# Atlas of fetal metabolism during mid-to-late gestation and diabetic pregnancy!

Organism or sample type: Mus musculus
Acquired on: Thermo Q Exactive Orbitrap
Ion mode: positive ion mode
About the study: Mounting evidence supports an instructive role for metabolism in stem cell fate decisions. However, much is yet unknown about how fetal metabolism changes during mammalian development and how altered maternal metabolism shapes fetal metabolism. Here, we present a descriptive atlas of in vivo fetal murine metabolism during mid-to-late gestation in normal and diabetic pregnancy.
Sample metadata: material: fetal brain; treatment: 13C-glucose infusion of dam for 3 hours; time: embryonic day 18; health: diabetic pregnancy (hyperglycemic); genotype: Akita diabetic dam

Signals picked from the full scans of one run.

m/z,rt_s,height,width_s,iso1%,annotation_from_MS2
118.0914,299,6.6e5,32,10,
104.0531,299,3.7e5,28,-,
361.1451,299,3.1e5,31,-,
307.0431,299,2.5e5,28,16,
118.0729,302,8.9e5,22,6,
243.0525,302,2.4e5,22,-,
188.0704,305,4.3e6,25,12,
118.1209,305,9.5e5,31,-,
227.0786,305,7.6e5,19,11,
473.1769,305,6.8e5,25,28,
121.0720,305,6.7e5,12,-,
205.0968,308,1.2e7,28,12,C11H13N2O2+
409.1861,308,8.2e5,22,23,C22H25N4O4+
118.1020,308,4.4e5,34,-,
416.1840,308,4.1e5,28,20,
146.0598,308,3.3e5,25,-,
138.0548,312,7.0e6,28,7,C7H8NO2+
134.1174,312,1.1e6,28,7,
148.0602,312,5.2e5,28,8,
139.0500,318,1.1e6,22,7,
157.0605,318,4.5e5,22,8,
405.1413,318,3.6e5,19,20,
201.0520,321,2.8e6,22,5,
223.0338,321,5.2e5,28,5,
455.1796,321,4.3e5,22,19,
444.1368,321,2.9e5,19,16,
244.0925,324,7.8e6,28,9,
487.1773,324,3.1e6,22,21,
112.0508,324,2.3e6,28,4,
148.0966,324,1.4e6,25,7,
194.0480,324,3.2e5,25,12,
266.0741,324,2.8e5,34,13,
104.0709,327,1.7e6,44,-,
72.0814,327,9.3e5,12,-,
318.1305,327,6.3e5,19,11,
282.1190,330,9.8e5,22,12,
118.0713,330,3.9e5,12,-,
175.0711,330,3.7e5,22,9,
130.1016,330,3.3e5,22,-,
130.0862,333,3.3e7,13,8,C6H12NO2+
373.1708,333,6.9e5,19,17,
330.1304,333,5.5e5,19,11,
329.1732,333,3.7e5,25,13,
72.0814,336,1.3e6,13,5,
341.1732,336,1.0e6,22,14,
170.0921,336,9.0e5,10,-,
118.0719,336,4.3e5,16,-,
127.0502,336,3.3e5,28,-,
118.0828,336,2.9e5,16,-,
152.0565,340,5.4e5,28,-,
118.0520,340,4.4e5,19,-,
130.0471,340,4.0e5,19,9,
84.0813,340,4.0e5,22,-,
130.0702,340,3.6e5,16,9,
130.1243,340,2.8e5,16,11,
130.0825,340,2.7e5,19,-,
130.0813,340,2.5e5,22,-,
116.0707,343,4.9e7,10,-,
70.0657,343,3.1e5,10,-,
245.1492,346,3.7e5,18,19,
166.0720,346,2.9e5,22,-,
130.1022,346,2.7e5,25,-,
116.0371,349,2.0e6,19,13,
170.0922,352,5.0e6,34,7,C7H12N3O2+
116.0840,352,3.3e6,21,8,
133.0603,352,3.5e5,9,-,
231.1702,352,2.9e5,21,11,
173.0919,352,2.5e5,28,-,
116.0689,355,1.6e7,15,4,
116.0677,355,7.2e6,12,8,
116.0566,355,3.1e6,24,8,
116.1033,355,2.8e6,25,8,
116.0665,355,2.1e6,24,-,
70.0658,355,1.6e6,28,8,
117.0684,355,8.8e5,15,-,
138.0534,355,8.6e5,18,-,
189.1231,355,4.0e5,25,16,
116.0707,358,2.2e8,28,8,
231.1335,358,5.6e6,24,16,C10H19N2O4+
120.0840,358,5.6e5,28,10,
117.0739,361,1.9e7,31,9,
116.0585,361,1.4e6,28,-,
138.0523,361,1.0e6,24,-,
248.1235,361,2.9e5,25,-,
327.1576,364,2.1e6,37,15,
136.0755,364,8.5e5,28,8,C8H10NO+
133.0606,364,8.3e5,21,5,
165.0544,364,8.0e5,28,8,
115.0505,364,2.5e5,25,-,
229.1542,364,2.5e5,25,-,
182.0810,367,1.2e7,28,9,C9H12NO3+
143.0813,367,1.8e6,25,6,
198.0886,367,1.8e6,22,6,
146.0809,367,1.2e6,22,8,
161.0918,367,4.8e5,25,-,
204.0627,367,2.5e5,21,-,
162.0893,371,1.6e6,12,7,
162.1681,371,1.1e6,22,8,
162.0590,371,7.9e5,25,19,
162.1182,371,7.0e5,25,-,
116.0887,371,3.1e5,25,-,
160.1103,371,3.0e5,12,-,
116.0574,374,1.2e6,16,-,
162.1049,374,8.5e5,22,-,
116.0756,374,5.5e5,19,-,
160.0798,374,4.2e5,16,10,
162.1028,374,3.6e5,16,-,
162.0981,374,3.3e5,19,-,
162.1265,374,2.8e5,12,-,
160.1266,374,2.4e5,22,-,
162.1121,377,1.5e8,22,8,
160.1331,377,3.8e7,25,0,
161.1364,377,3.3e6,25,15,
122.0812,377,1.8e6,19,4,
166.0529,377,8.4e5,25,6,
163.1094,377,5.6e5,25,7,
203.1388,377,2.8e5,25,-,
333.1681,377,2.5e5,22,-,
146.1174,380,8.8e6,25,8,C7H16NO2+
162.0902,380,1.6e6,19,7,
197.0893,380,6.0e5,19,-,
162.1215,380,4.1e5,19,-,
160.1859,380,3.4e5,15,-,
160.0781,380,3.0e5,31,14,
175.1075,383,8.2e6,22,7,
385.1279,383,5.8e5,25,19,C14H20N6O5S [M+H]+
162.0883,386,8.6e5,9,-,
104.0709,389,2.6e6,44,4,
118.0864,389,1.4e6,49,-,
203.0523,389,1.3e6,22,15,
198.0969,389,4.4e5,31,17,
247.0573,392,7.2e5,19,8,
284.1334,392,5.3e5,28,14,
180.0864,392,4.8e5,28,12,
259.0920,399,1.8e6,22,12,C10H15N2O6+
183.0862,402,1.2e6,16,13,
239.1385,402,3.7e5,68,-,
200.1127,402,3.6e5,19,15,
241.1290,402,3.5e5,22,11,
349.1169,405,3.4e6,22,14,C12H21N4O6S+
205.0681,405,3.0e6,22,14,
229.1179,405,1.3e6,47,10,
211.0882,405,4.3e5,22,-,
315.1576,405,2.7e5,44,14,
282.1177,408,3.2e5,22,27,
212.0947,411,2.2e7,47,8,C7H18NO4S+
276.1908,411,7.7e5,19,12,
148.0966,411,5.0e5,28,7,
194.0843,411,4.1e5,309,-,
120.0656,415,4.7e7,19,4,C4H10NO3+
191.1024,415,3.8e6,16,8,
102.0553,415,2.8e6,19,4,
263.0730,415,1.7e6,16,11,
74.0606,415,9.8e5,16,-,
331.1524,415,6.3e5,19,11,
310.1124,415,6.2e5,19,13,
332.0943,415,3.5e5,16,17,
429.1707,415,2.9e5,16,-,
142.0473,415,2.6e5,16,-,
120.0303,417,6.1e5,12,-,
266.1225,417,5.8e5,16,-,
360.1490,417,4.1e5,16,-,
280.0913,421,3.3e6,12,9,C8H20NO6P [M+Na]+
258.0982,421,1.2e6,21,-,
258.0913,421,4.5e5,21,-,
174.0871,421,4.3e5,19,-,
247.1395,421,4.2e5,19,18,
296.0651,421,3.6e5,12,-,
258.1095,424,2.6e8,18,9,C8H21NO6P+
515.2107,424,2.4e6,15,-,C16H41N2O12P2+
362.0827,424,1.2e6,18,11,
90.0553,424,1.2e6,9,-,
336.0865,424,1.1e6,15,-,
284.1057,424,9.9e5,18,-,
124.9989,424,6.0e5,15,-,
469.1965,424,4.1e5,9,-,
361.0864,424,3.5e5,12,-,
486.2190,424,3.4e5,12,-,
231.1448,424,3.3e5,21,-,
104.1073,424,3.3e5,15,-,
184.0729,424,3.2e5,21,-,
446.1580,424,2.4e5,12,-,
132.0663,427,6.6e6,15,8,
258.1197,427,5.8e6,12,-,
146.1173,427,2.6e6,18,-,C7H16NO2+
258.0000,427,2.5e6,15,8,
262.1023,427,1.1e6,12,-,
258.1527,427,8.5e5,21,-,
148.1241,427,4.7e5,18,-,
170.0574,427,3.7e5,18,-,
261.6046,427,2.5e5,12,-,
133.0736,430,9.8e6,12,6,
132.0362,430,8.6e6,12,-,
132.0701,430,3.7e6,27,-,
258.0954,430,1.3e6,21,-,
259.1071,430,5.6e5,21,-,
258.0687,430,4.8e5,21,-,
245.0797,430,4.0e5,21,-,
72.0553,430,3.1e5,12,-,
87.0786,430,2.4e5,12,-,
389.1785,432,8.3e6,18,12,
147.0760,432,2.3e6,9,-,Glutamine; C5H10N2O3 [M+H]+
132.0682,432,1.9e6,36,-,
343.1634,432,8.2e5,36,-,
132.0447,432,2.7e5,30,-,
90.0553,435,9.9e6,27,10,
132.0361,435,8.6e6,27,7,
132.0805,435,5.8e6,33,-,
93.0654,435,1.8e6,21,-,
148.0033,435,4.9e5,32,-,
257.0796,435,2.5e5,18,-,
263.1455,438,3.0e7,18,8,C8H19N6O4+
133.0737,438,1.2e7,21,5,
132.0924,438,1.0e7,15,5,
132.0716,438,6.9e6,24,-,
132.0817,438,6.8e6,30,-,
215.0691,438,6.1e6,18,13,
143.0482,438,5.5e6,15,-,
132.0564,438,3.4e6,29,-,
132.0848,438,1.4e6,30,-,
465.0977,438,1.3e6,15,18,
218.0792,438,1.1e6,18,-,
264.1424,438,6.5e5,18,-,
590.1119,438,3.7e5,18,-,
257.0908,438,2.4e5,18,-,
715.1261,438,2.4e5,12,-,
132.0766,441,1.0e9,30,5,
126.0220,441,7.3e7,27,2,
251.0360,441,1.8e7,21,4,C4H15N2O6S2+
376.0502,441,3.3e6,18,8,
149.0828,441,2.9e6,9,-,
108.0115,441,1.9e6,27,-,
501.0645,441,1.4e6,15,-,
626.0791,441,8.9e5,18,-,
518.0912,441,6.4e5,18,-,
393.0764,441,5.9e5,18,-,
127.0212,441,5.5e5,21,-,
507.1197,441,4.6e5,12,-,
167.0481,441,4.4e5,27,-,
468.1077,441,2.9e5,12,-,
145.0442,441,2.5e5,18,-,
132.0712,444,7.0e6,24,-,
132.0725,444,6.0e6,15,-,
132.0862,444,1.5e6,15,-,
132.0879,444,1.2e6,21,-,
132.0525,444,9.6e5,21,-,
126.0605,444,6.1e5,18,-,
126.0386,444,4.7e5,15,-,
522.1188,444,4.7e5,18,-,
127.0197,444,2.8e5,30,-,
132.0936,447,9.8e6,12,-,
132.0607,447,8.1e6,24,5,
132.1160,447,7.6e6,24,5,
114.0663,447,1.9e6,38,-,
230.0952,447,8.5e5,30,15,C9H16N3O2S+
126.0369,447,6.9e5,27,-,
278.1452,447,5.5e5,18,-,
126.0587,447,5.3e5,12,-,
126.0078,447,4.5e5,21,-,
272.0903,447,4.2e5,18,-,
258.0750,447,3.9e5,18,-,
235.0412,447,3.7e5,18,-,
217.1291,447,3.3e5,24,-,
133.1201,447,3.2e5,32,-,
598.0981,447,2.9e5,15,-,
348.0693,450,7.3e6,24,11,
110.0272,450,1.2e6,21,-,
151.0895,450,6.5e5,12,-,
84.0448,450,4.0e5,15,-,
129.0657,450,3.0e5,24,-,
789.1283,450,2.8e5,18,-,
147.0761,453,1.2e8,15,12,Glutamine; C5H10N2O3 [M+H]+
130.0499,453,1.5e7,21,13,
150.0861,453,2.8e6,15,-,
664.1149,453,2.2e6,21,28,
332.5609,453,1.1e6,21,30,
133.0605,456,4.1e6,24,7,
147.0563,456,1.2e6,12,-,
147.0296,456,9.9e5,15,-,
148.0733,456,9.7e5,21,19,
147.0696,456,9.6e5,18,-,
132.0992,456,9.5e5,21,-,
147.0824,456,7.0e5,15,-,
106.0771,456,6.6e5,9,-,
293.1446,456,6.2e5,18,27,C10H21N4O6+
190.1181,456,3.9e5,21,-,
101.0712,456,3.3e5,21,-,
147.0843,456,3.0e5,12,-,
147.1016,456,2.4e5,12,-,
104.0708,459,2.0e7,9,-,C4H10NO2+
146.0922,459,1.0e6,18,-,
147.0951,459,1.0e6,24,10,
147.1216,459,6.6e5,27,-,
278.1241,459,4.8e5,21,-,
473.1186,459,3.3e5,18,-,
160.1078,459,3.0e5,18,-,
133.0800,462,5.9e6,9,-,
446.1857,462,1.0e6,18,18,C16H32NO13+
104.0423,462,5.9e5,12,13,
157.0799,462,2.5e5,32,-,
433.1045,462,2.5e5,18,-,
308.0902,465,1.2e7,24,12,
105.0742,465,9.7e6,24,-,
104.0709,468,7.1e7,15,0,
148.0602,468,1.3e7,11,-,glutamic acid; C5H9NO4 [M+H]+
87.0445,468,4.2e6,18,12,
150.0669,468,4.1e6,11,-,
86.0605,468,3.3e6,11,2,
207.1337,468,3.1e5,15,-,
106.0501,471,1.4e6,15,10,
107.0809,471,1.4e6,18,13,C3H11N2O2+
104.0433,471,9.6e5,12,8,
104.0673,471,5.7e5,21,-,
294.0941,471,5.4e5,27,-,
87.0638,471,4.7e5,18,-,
190.0706,471,4.7e5,21,-,
104.0709,474,6.6e7,12,0,
105.0742,474,9.6e6,21,-,
216.0628,474,8.3e6,21,5,
288.0741,474,1.7e6,27,23,C8H18NO8S+
315.1575,474,1.6e6,27,20,
491.1560,474,8.2e5,24,20,
315.1430,474,3.4e5,18,-,
184.0998,477,3.4e6,30,5,
184.0064,477,3.3e6,21,5,
184.1376,477,2.8e6,21,6,
399.1279,477,2.0e6,18,12,
184.0889,477,6.0e5,30,-,
184.0595,477,6.0e5,24,-,
104.0423,477,5.9e5,18,-,
184.0549,477,5.7e5,15,-,
184.0922,477,4.9e5,27,-,
104.0596,477,4.1e5,24,-,
471.1396,477,2.7e5,18,27,
184.0730,480,4.2e8,24,5,C5H15NO4P+
367.1385,480,3.4e7,18,10,C10H29N2O8P2+
148.0602,480,2.8e7,18,-,glutamic acid; C5H9NO4 [M+H]+
150.0670,480,8.3e6,18,-,
149.0636,480,8.3e6,24,-,
151.0703,480,2.1e6,24,-,
185.0705,480,1.3e6,24,5,
124.9995,480,4.1e5,21,-,
98.9839,480,3.6e5,18,-,
184.0445,483,3.8e6,21,4,
184.0083,483,3.2e6,12,5,
184.0664,483,2.5e6,30,-,
184.1409,483,2.3e6,28,7,
184.0620,483,1.1e6,24,-,
76.0399,483,1.0e6,21,-,
395.1603,483,9.2e5,30,16,
427.1052,483,7.2e5,22,16,
152.0737,483,6.2e5,21,14,
184.0865,483,5.7e5,18,-,
550.2043,483,3.4e5,12,-,
102.0553,483,3.0e5,21,-,
148.0411,483,2.9e5,15,-,
148.0130,483,2.6e5,27,-,
184.0397,486,8.1e5,24,-,
359.1680,489,4.9e5,18,17,
176.0553,492,1.7e7,22,7,
176.1028,492,8.0e6,28,10,
399.1435,492,3.2e6,28,18,S-adenosyl-L-methionine; C15H22N6O5S [M+H]+
158.0446,492,2.2e6,22,6,
118.0612,492,2.1e6,22,-,
159.0762,492,1.2e6,28,10,C6H11N2O3+
162.0759,492,8.7e5,15,9,
206.0551,492,6.2e5,31,-,
381.1022,492,4.4e5,18,13,
134.0447,495,6.5e6,25,16,
198.0368,495,2.7e5,21,-,
489.1137,501,6.4e6,19,15,Citicoline; C14H26N4O11P2 [M+H]+
262.0501,501,2.8e6,47,4,
245.1127,501,2.8e5,19,22,
173.0209,504,1.7e6,19,12,
245.0606,504,1.4e6,16,17,
176.0310,504,3.9e5,19,-,
356.0863,504,2.5e5,22,19,
147.0762,507,1.5e6,53,-,Glutamine; C5H10N2O3 [M+H]+
325.0424,511,6.5e5,19,10,
428.0358,514,6.9e6,19,12,
192.0322,514,1.5e6,22,15,
608.0875,514,1.5e6,19,21,
231.0972,514,8.4e5,19,9,
625.1141,514,6.1e5,19,24,
212.0430,514,5.8e5,19,4,
204.0864,514,4.4e5,16,11,
239.1386,514,3.5e5,496,-,C12H19N2O3+
195.0423,514,3.1e5,22,-,
126.1026,517,2.2e6,22,7,C6H12N3+
109.0763,517,3.9e5,18,-,
191.0659,517,3.0e5,19,8,
569.0547,520,4.6e5,16,14,
710.0734,523,2.4e5,16,19,
325.0917,526,3.3e5,19,8,
400.1445,526,3.2e5,31,15,
164.0081,526,2.7e5,34,-,
142.0262,529,2.0e7,25,2,
156.0766,529,3.8e6,56,-,C6H9N3O2 [M+H]+
283.0449,529,3.4e6,22,4,C4H17N2O8P2+
424.0636,529,1.5e6,19,7,
